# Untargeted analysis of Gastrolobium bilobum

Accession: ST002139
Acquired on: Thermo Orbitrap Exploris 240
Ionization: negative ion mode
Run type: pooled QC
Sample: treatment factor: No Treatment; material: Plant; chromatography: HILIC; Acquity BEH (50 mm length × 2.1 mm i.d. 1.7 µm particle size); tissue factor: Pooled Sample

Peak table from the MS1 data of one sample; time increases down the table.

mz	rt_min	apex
218.963	1.99	1.1e5
163.025	1.99	8.3e4
198.038	1.99	8.2e4
247.044	1.99	7.9e4
297.046	1.99	5.5e4
142.982	1.99	5.3e4
237.062	1.99	4.8e4
285.021	1.99	4.5e4
111.009	1.99	4.4e4
203.937	1.99	4.2e4
142.999	1.99	3.8e4
165.023	1.99	3.7e4
163.066	1.99	3.5e4
233.028	1.99	1.0e5
358.958	1.99	7.6e4
144.977	1.99	3.6e4
222.984	1.99	1.6e5
250.018	1.99	4.5e4
307.067	2.00	1.9e5
327.130	2.00	1.6e5
367.907	2.00	1.6e5
146.966	2.00	1.4e5
441.123	2.00	1.2e5
201.002	2.00	1.1e5
197.963	2.00	1.0e5
363.106	2.00	8.8e4
294.044	2.00	6.0e4
345.042	2.00	5.7e4
364.155	2.00	5.5e4
264.934	2.00	4.9e4
359.120	2.00	4.5e4
309.083	2.00	4.3e4
248.039	2.00	4.2e4
264.034	2.00	4.1e4
123.902	2.00	3.5e4
373.135	2.00	3.5e5
390.125	2.00	9.3e4
258.916	2.00	7.2e4
220.008	2.00	7.0e4
100.905	2.00	4.1e4
